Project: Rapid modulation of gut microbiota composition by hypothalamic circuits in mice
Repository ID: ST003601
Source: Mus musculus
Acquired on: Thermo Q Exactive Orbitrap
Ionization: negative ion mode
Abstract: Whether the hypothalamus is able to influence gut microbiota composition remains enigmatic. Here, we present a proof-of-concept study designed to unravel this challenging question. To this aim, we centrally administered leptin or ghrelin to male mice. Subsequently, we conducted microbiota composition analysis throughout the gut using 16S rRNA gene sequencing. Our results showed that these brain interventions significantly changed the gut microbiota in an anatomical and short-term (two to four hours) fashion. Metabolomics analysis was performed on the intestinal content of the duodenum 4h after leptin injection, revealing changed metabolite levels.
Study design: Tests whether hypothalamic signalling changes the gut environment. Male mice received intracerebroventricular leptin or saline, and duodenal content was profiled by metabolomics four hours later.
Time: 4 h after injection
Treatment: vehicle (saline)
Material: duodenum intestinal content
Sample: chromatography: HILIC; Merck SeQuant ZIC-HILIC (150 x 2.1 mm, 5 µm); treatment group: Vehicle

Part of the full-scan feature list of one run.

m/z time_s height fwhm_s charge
231.9319 295 2.8e5 45 -
136.8643 295 2.6e5 26 -
144.9246 295 2.5e5 183 -
99.0096 295 2.3e5 42 -
161.0465 295 1.9e5 49 -
228.9851 295 1.9e5 32 -
160.8430 295 1.8e5 16 -
162.8402 295 1.7e5 16 -
740.5227 295 1.5e5 20 1
440.1688 295 1.4e5 13 -
236.0052 295 1.2e5 36 -
183.0049 295 1.2e5 23 -
308.1099 295 1.1e5 16 -
577.1602 295 1.0e5 26 1
126.9063 295 1.0e5 45 -
305.0125 295 9.8e4 33 -
241.0124 295 9.5e4 39 -
122.9771 295 8.8e4 42 -
124.0164 295 8.2e4 68 -
281.0909 295 8.0e4 13 -
208.9862 295 7.4e4 52 -
185.0139 295 7.2e4 23 -
212.9995 295 6.6e4 42 -
109.0420 295 6.4e4 26 -
110.9770 295 6.3e4 42 -
238.0206 295 6.1e4 52 -
164.8371 295 5.8e4 16 -
177.0416 295 5.1e4 46 -
259.0223 295 4.8e4 32 -
190.0729 295 4.7e4 32 -
138.8614 295 4.5e4 20 -
173.0474 295 4.0e4 39 -
140.0002 295 4.0e4 20 -
175.0619 295 3.8e4 49 -
313.2386 295 3.5e4 55 -
175.0257 298 5.3e5 49 -
738.5087 298 4.9e5 23 1
105.0204 298 4.5e5 82 -
375.1312 298 4.2e5 13 1
411.1080 298 3.2e5 16 -
